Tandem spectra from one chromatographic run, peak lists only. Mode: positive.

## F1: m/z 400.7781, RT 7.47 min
  309.2099 <100>
  400.7780 <25>

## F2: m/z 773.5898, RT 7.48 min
  762.6008 <100>
  773.5901 <18>
  184.0732 <16>
  725.5091 <14>
  763.6047 <13>
  601.5154 <7>
  579.5329 <4>

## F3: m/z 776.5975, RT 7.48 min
  776.5928 <100>
  768.6088 <75>
  579.5300 <16>
  725.5112 <15>
  716.4634 <14>
  769.6171 <11>
  709.5361 <6>
  585.5374 <5>
  601.5057 <5>
  726.5115 <3>
  591.3496 <3>
  774.1179 <3>

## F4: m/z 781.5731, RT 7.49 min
  781.5731 <100>
  492.3449 <20>
  646.4533 <5>
  579.5342 <5>
  741.4741 <2>
  779.0724 <2>
  492.2787 <2>
  654.2710 <1>
  646.9470 <1>
  493.3590 <1>
  511.3163 <1>
  357.1855 <1>
  762.6031 <1>
  433.2630 <1>

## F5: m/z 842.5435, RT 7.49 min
  842.5427 <100>
  784.5811 <55>
  725.5110 <11>
  601.5154 <4>
  579.5285 <2>

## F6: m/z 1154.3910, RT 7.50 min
  784.5818 <100>
  762.6016 <76>
  1154.3831 <52>
  785.5867 <16>
  763.5994 <13>
  184.0738 <6>
  725.5107 <5>
  601.5145 <4>

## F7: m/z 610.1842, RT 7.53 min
  610.1860 <100>
  355.0710 <41>
  281.0513 <10>
  221.0836 <7>
  266.9988 <6>
  400.9808 <5>
  415.0374 <5>
  147.0658 <3>
  577.1260 <2>
  371.1044 <2>
  59.0630 <1>
  326.9624 <1>
  489.0537 <1>
  593.1613 <1>
  569.3745 <1>

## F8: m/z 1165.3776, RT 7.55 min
  784.5825 <100>
  1165.3798 <78>
  785.5862 <17>
  725.5109 <7>
  601.5173 <3>

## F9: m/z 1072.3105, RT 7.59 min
  1072.3066 <100>
  355.0706 <16>
  371.1017 <16>
  1037.2687 <12>
  445.1203 <11>
  429.0891 <11>
  503.1069 <6>
  281.0508 <5>
  341.0181 <4>
  519.1389 <2>
  577.1267 <1>
  266.9995 <1>
  221.0842 <1>
  297.0839 <1>
  1021.2396 <1>
  415.0358 <1>
  223.0640 <1>
  799.1829 <1>

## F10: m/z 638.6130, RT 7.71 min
  638.6060 <100>
  311.2947 <17>
  283.2623 <15>
  565.5652 <4>
  59.0618 <2>
  562.5731 <1>
  310.3078 <1>
  74.0962 <1>

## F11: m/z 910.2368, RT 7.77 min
  910.2360 <100>
  371.0987 <13>
  355.0685 <10>
  373.0970 <6>
  447.1181 <6>
  445.1160 <5>
  372.1041 <5>
  356.0685 <5>
  357.0688 <5>
  429.0877 <4>
  446.1201 <4>
  341.0211 <4>
  281.0518 <3>
  431.0851 <3>
  430.0920 <2>
  297.0826 <2>
  342.0152 <2>
  343.0152 <2>

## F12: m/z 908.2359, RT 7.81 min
  908.2389 <100>
  371.1011 <21>
  355.0710 <20>
  445.1181 <12>
  429.0875 <7>
  281.0521 <5>
  341.0175 <5>
  266.9989 <3>
  297.0846 <2>
  223.0654 <2>
  521.1193 <1>
  503.1005 <1>
  519.1385 <1>
  503.1198 <1>
  415.0277 <1>
  725.5035 <1>
  147.0665 <1>
  877.0482 <1>

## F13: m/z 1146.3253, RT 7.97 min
  1146.3254 <100>
  355.0699 <14>
  371.1015 <13>
  429.0882 <12>
  1111.2878 <11>
  445.1208 <10>
  503.1069 <4>
  281.0510 <4>
  341.0183 <4>
  519.1373 <2>
  266.9987 <1>
  577.1248 <1>
  221.0847 <1>
  297.0827 <1>
  1095.2556 <1>
  415.0365 <1>
  651.1414 <1>
  741.1990 <1>

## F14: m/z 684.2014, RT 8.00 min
  684.2037 <100>
  429.0893 <28>
  341.0173 <18>
  355.0702 <11>
  221.0841 <5>
  281.0512 <3>
  207.0321 <2>
  266.9993 <2>
  400.9842 <2>
  147.0655 <1>
  295.1044 <1>
  489.0561 <1>

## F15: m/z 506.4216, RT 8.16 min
  88.1124 <100>
  506.4258 <98>
  116.1446 <56>
  102.1333 <14>
  239.1434 <14>
  489.3429 <11>
  392.8364 <8>
  116.1146 <7>
  279.1430 <6>
  100.1100 <6>
  489.3679 <6>
  471.2392 <6>
  88.0770 <4>

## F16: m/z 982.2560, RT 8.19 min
  982.2579 <100>
  371.1024 <17>
  355.0697 <14>
  445.1215 <12>
  429.0897 <8>
  341.0200 <5>
  281.0513 <4>
  519.1345 <3>
  297.0818 <2>
  266.9973 <1>
  503.1152 <1>
  415.0413 <1>
  299.0611 <1>
  223.0649 <1>
  503.0900 <1>
  595.1455 <1>

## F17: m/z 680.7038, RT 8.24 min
  663.4549 <100>
  680.7025 <42>
  607.3932 <28>
  551.3298 <23>
  495.2662 <18>
  88.1132 <6>
  593.5984 <5>
  439.2030 <4>

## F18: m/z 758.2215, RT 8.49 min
  758.2216 <100>
  281.0512 <16>
  503.1078 <13>
  429.0893 <9>
  341.0179 <7>
  355.0702 <5>
  415.0374 <5>
  221.0841 <3>
  147.0653 <2>
  207.0324 <1>
  326.9664 <1>
  295.1029 <1>
  267.0001 <1>
  741.1934 <1>

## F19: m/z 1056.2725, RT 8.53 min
  1056.2761 <100>
  371.1020 <17>
  355.0708 <14>
  445.1201 <11>
  429.0894 <8>
  341.0186 <4>
  281.0513 <3>
  519.1373 <2>
  503.1101 <2>
  266.9989 <1>
  297.0799 <1>
  223.0636 <1>
  519.1573 <1>
  415.0405 <1>

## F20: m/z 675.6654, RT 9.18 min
  640.6269 <100>
  360.3519 <34>
  675.6644 <12>
  658.6392 <5>

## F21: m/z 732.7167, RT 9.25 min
  696.5892 <100>
  88.1143 <83>
  547.3319 <75>
  74.0987 <35>
  367.3373 <21>
  337.2346 <16>
  337.2495 <13>
  177.1142 <12>
  133.0828 <11>
  385.3457 <9>
  397.2924 <6>
  715.5167 <5>
  715.5469 <5>
  75.1017 <5>
  641.6252 <4>
  221.1437 <4>
  89.0642 <4>
  459.2792 <4>

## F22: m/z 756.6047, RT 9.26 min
  756.6063 <100>
  696.5845 <34>
  337.2419 <16>
  397.2972 <2>
  100.1132 <1>

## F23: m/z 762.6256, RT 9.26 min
  680.6225 <100>
  184.0731 <36>
  702.5973 <4>

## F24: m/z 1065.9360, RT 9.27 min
  391.2837 <100>
  640.6282 <68>
  1065.9470 <33>
  675.6691 <25>
  149.0250 <6>
  279.1588 <6>
  167.0366 <5>
  408.3161 <5>
  360.3510 <5>
  261.1501 <4>

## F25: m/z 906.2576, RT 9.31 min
  906.2606 <100>
  429.0891 <17>
  355.0702 <12>
  341.0191 <5>
  281.0521 <4>
  221.0845 <3>
  889.2430 <2>
  503.1057 <2>
  295.1026 <1>
  207.0332 <1>
  415.0372 <1>
  400.9856 <1>
  369.1247 <1>
  651.1448 <1>
  147.0656 <1>
  266.9965 <1>
  489.0583 <1>

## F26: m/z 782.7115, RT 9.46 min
  747.6255 <100>
  88.1132 <73>
  681.6318 <45>
  744.4503 <15>
  476.3268 <12>
  765.6469 <11>
  477.3201 <10>
  680.6154 <8>
  729.6318 <7>
  722.4882 <7>
  475.3163 <6>
  764.6505 <4>
  225.0466 <4>
  224.0420 <4>

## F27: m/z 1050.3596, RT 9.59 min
  1050.3578 <100>
  88.1130 <32>
  999.8000 <15>
  937.5535 <10>
  963.7363 <8>
  1015.8406 <7>
  988.4690 <4>
  990.7667 <4>
  997.6357 <3>
  999.5339 <3>
  990.6524 <3>
  1014.5222 <2>
  990.5779 <2>
  990.0182 <2>
  985.5158 <2>
  967.6175 <2>
  952.6910 <2>
  877.4310 <2>

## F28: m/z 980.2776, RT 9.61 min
  980.2798 <100>
  963.7315 <53>
  429.0898 <10>
  503.1088 <8>
  355.0707 <7>
  281.0513 <7>
  655.4925 <6>
  291.2336 <4>
  341.0192 <3>
  221.0851 <3>
  415.0357 <2>

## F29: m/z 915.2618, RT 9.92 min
  915.2668 <100>
  355.0703 <74>
  371.1015 <65>
  445.1210 <37>
  429.0893 <34>
  281.0518 <26>
  341.0185 <22>
  266.9998 <11>
  503.1086 <10>
  297.0822 <9>
  223.0635 <9>
  372.1014 <7>
  356.0702 <6>
  207.0324 <5>
  446.1189 <5>
  519.1418 <4>
  430.0907 <4>
  221.0843 <3>

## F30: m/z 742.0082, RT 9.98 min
  742.0098 <100>
  577.8533 <22>
  659.9313 <10>
  576.8485 <1>

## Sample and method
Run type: standard
Material: lipid standards
Method: positive mode
Dataset: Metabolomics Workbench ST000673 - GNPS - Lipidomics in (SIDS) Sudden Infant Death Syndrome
